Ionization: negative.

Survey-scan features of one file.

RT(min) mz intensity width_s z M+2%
0.19 111.009 2.1e5 6 - -
0.21 116.929 3.8e5 11 - -
0.21 99.009 3.0e5 11 - -
0.21 117.929 5.0e4 23 - -
0.24 195.906 9.0e4 22 1 -
0.32 111.009 2.1e5 6 1 -
0.45 111.009 2.4e5 8 - -
0.45 147.030 1.8e5 12 - -
0.47 129.020 4.6e5 51 - -
0.47 99.009 3.3e5 16 - -
0.76 111.009 2.2e5 11 - -
0.89 99.009 2.7e5 8 - -
0.96 99.009 2.7e5 6 - -
1.09 111.009 2.4e5 16 - -
1.20 99.009 3.0e5 8 - -
1.33 111.009 2.4e5 6 - -
1.40 907.539 5.0e4 6 - -
1.43 883.542 5.0e5 11 1 -
1.43 747.523 3.7e5 9 - -
1.43 834.534 3.0e5 9 1 -
1.43 836.552 2.6e5 11 1 -
1.43 819.525 1.9e5 9 1 -
1.43 812.551 1.8e5 11 1 -
1.43 865.511 1.4e5 9 1 -
1.43 773.541 1.1e5 9 - -
1.43 911.572 1.0e5 11 1 -
1.43 913.587 9.2e4 11 1 -
1.43 821.538 9.0e4 8 1 -
1.43 98.398 8.8e4 11 - -
1.43 867.524 8.1e4 9 1 -
1.43 745.508 4.9e4 9 - -
1.43 797.539 4.9e4 8 - -
1.45 786.536 3.1e5 11 1 -
1.45 748.534 2.9e5 21 1 -
1.45 760.521 2.8e5 14 1 20
1.45 484.306 2.7e5 10 1 4
1.45 861.558 2.6e5 11 1 -
1.45 810.536 2.4e5 9 1 -
1.45 863.573 1.7e5 17 1 -
1.45 838.569 1.4e5 17 1 -
1.45 775.557 1.4e5 14 1 -
1.45 857.527 1.1e5 12 1 -
1.45 859.542 8.0e4 11 1 -
1.45 534.303 7.7e4 11 1 -
1.45 814.566 7.0e4 11 1 -
1.45 909.557 6.7e4 12 1 -
1.45 833.524 5.6e4 15 - -
1.45 808.519 4.8e4 9 - -
1.45 758.505 4.7e4 12 - -
1.45 87.619 4.6e4 11 - -
1.47 463.266 4.5e4 11 2 -
1.47 456.275 4.5e4 11 1 -
1.48 750.552 4.8e5 51 1 20
1.48 722.518 3.9e5 27 1 19
1.48 764.531 3.6e5 21 1 -
1.48 626.275 1.7e5 9 1 4
1.48 945.364 1.2e5 11 1 -
1.48 774.549 1.1e5 17 - -
1.48 738.514 1.0e5 21 1 -
1.48 282.281 7.7e4 12 - -
1.48 746.517 7.6e4 29 - -
1.48 740.528 6.7e4 32 1 -
1.48 328.287 6.0e4 6 1 -
1.48 393.770 5.5e4 12 2 -
1.48 918.592 5.0e4 20 1 -
1.50 742.544 2.7e5 51 1 -
1.50 312.291 2.2e5 10 - -
1.50 892.578 2.0e5 20 1 -
1.50 828.581 1.7e5 32 1 -
1.50 856.615 1.5e5 33 - -
1.50 854.600 1.3e5 33 - -
1.50 716.529 1.2e5 51 - -
1.50 873.613 9.4e4 35 1 -
1.50 284.260 9.3e4 10 1 -
1.50 745.563 9.1e4 64 - -
1.50 699.501 8.6e4 32 1 27
1.50 434.310 8.4e4 12 1 -
1.50 850.617 7.9e4 55 - -
1.50 339.201 7.8e4 12 1 -
1.50 867.567 7.6e4 27 - -
1.50 536.505 7.1e4 11 1 -
1.50 916.574 6.5e4 18 1 -
1.50 826.566 6.2e4 32 1 -
1.50 313.079 6.1e4 18 1 -
1.50 265.149 5.9e4 23 - -
1.50 832.612 5.5e4 56 - -
1.50 700.534 5.0e4 56 - -
1.50 914.557 4.7e4 23 1 -
1.50 891.564 4.6e4 23 - -
1.52 325.185 1.5e5 17 - -
1.52 698.563 1.1e5 29 1 -
1.53 868.579 6.1e5 27 1 -
1.53 870.594 5.9e5 27 1 -
1.53 848.609 5.8e5 53 - -
1.53 844.579 3.4e5 33 1 -
1.53 281.249 2.7e5 23 1 -
1.53 311.169 1.2e5 17 1 -
1.53 832.577 7.8e4 30 1 -
1.53 294.983 6.7e4 34 - -
1.53 673.487 6.7e4 23 1 -
1.53 795.561 5.1e4 48 - -
1.55 298.944 8.1e4 9 - -
1.55 671.468 5.0e4 21 - -
1.55 842.564 4.2e5 32 1 -
1.55 872.608 2.0e5 41 - -
1.55 369.981 1.8e5 13 1 -
1.55 778.567 1.7e5 32 1 -
1.55 866.563 1.6e5 23 - -
1.55 894.593 1.5e5 27 1 -
1.55 806.561 9.8e4 33 - -
1.55 840.548 8.2e4 21 1 -
1.55 91.178 8.1e4 41 - -
1.55 388.156 6.6e4 19 1 -
1.55 857.619 6.5e4 47 1 -
1.55 834.592 6.3e4 26 1 -
1.55 898.624 5.9e4 23 1 -
1.55 94.069 5.6e4 17 - -
1.57 241.218 6.3e4 31 - -
1.57 297.154 4.8e4 12 - -
1.58 849.614 2.5e5 55 - -
1.58 806.598 1.7e5 53 1 -
1.58 790.533 1.4e5 18 - -
1.58 896.609 1.2e5 26 1 -
1.58 890.560 9.1e4 21 - -
1.58 816.546 8.8e4 23 - -
1.58 253.218 7.4e4 24 1 20
1.58 714.513 7.2e4 32 - -
1.58 269.249 6.4e4 19 - -
1.58 855.603 6.2e4 33 - -
1.58 88.063 5.2e4 12 - -
1.61 447.135 1.6e5 17 1 -
1.61 227.202 1.2e5 53 - -
1.61 129.031 1.2e5 267 - -
1.61 239.060 1.0e5 23 - -
1.61 804.583 8.5e4 35 1 -
1.61 823.589 5.4e4 47 - -
1.61 807.565 4.8e4 27 - -
1.63 528.274 8.6e4 25 - -
1.66 616.475 5.3e4 35 1 -
1.68 269.140 2.6e5 15 1 -
1.68 860.617 1.2e5 47 - -
1.68 761.554 6.5e4 27 - -
1.68 185.155 6.2e4 56 - -
1.68 223.029 5.2e4 25 - -
1.68 790.557 4.5e4 9 - -
1.71 763.568 4.7e5 44 1 14
1.73 717.532 5.2e4 58 - -
1.76 165.041 1.7e5 65 - -
1.76 205.160 1.1e5 61 - -
1.78 584.359 1.0e5 27 1 -
1.78 861.620 6.3e4 45 - -
1.81 289.102 2.4e5 46 1 -
1.81 556.328 7.4e4 30 - -
1.91 728.564 4.6e4 52 - -
1.98 171.139 3.1e5 55 - -
1.98 744.559 1.8e5 85 - -
1.98 158.127 6.9e4 52 - -
2.01 498.290 5.1e4 23 1 -
2.06 129.092 2.4e5 14 - -
2.11 194.045 4.7e4 49 - -
2.16 242.177 5.7e5 43 1 -
2.16 143.108 4.6e5 52 1 -
2.16 464.110 6.1e4 13 - -
2.18 481.102 4.8e5 31 1 -
2.18 465.107 1.9e5 21 1 -
2.18 480.105 1.1e5 29 - -
2.19 129.092 4.7e5 37 - -
2.21 135.030 5.3e5 21 - -
2.21 228.161 6.4e4 31 - -
2.26 89.025 5.5e5 15 - -
2.29 405.086 6.5e5 34 1 -
2.29 345.032 1.9e5 31 - -
2.39 420.084 2.4e5 34 - -
2.39 404.089 1.6e5 35 - -
2.41 345.534 6.5e4 36 - -
2.41 129.056 3.3e5 37 - -
2.44 115.077 5.7e5 38 - -
2.44 258.921 1.3e5 53 - -
2.47 135.030 5.4e5 12 - -
2.47 453.108 1.2e5 32 - -
2.47 298.914 4.6e4 34 - -
2.49 172.958 9.7e4 67 - -
2.54 588.095 5.8e4 31 - -
2.54 135.030 5.2e5 8 - -
2.54 586.096 1.2e5 35 - -
2.54 198.955 1.1e5 72 - -
2.54 433.081 7.2e4 32 1 -
2.57 587.092 2.6e5 33 - -
2.57 989.231 1.1e5 29 1 -
2.57 927.193 5.7e4 26 1 -
2.57 911.198 5.7e4 25 1 -
2.57 988.234 5.0e4 28 - -
2.59 483.088 6.3e4 20 - -
2.59 509.113 8.3e4 31 - -
2.61 483.154 7.0e4 49 - -
2.65 192.067 1.8e5 32 - -
2.65 103.004 4.6e4 9 - -
2.67 505.099 1.0e5 46 1 -
2.67 483.081 7.5e4 44 - -
2.67 89.025 5.8e5 29 - -
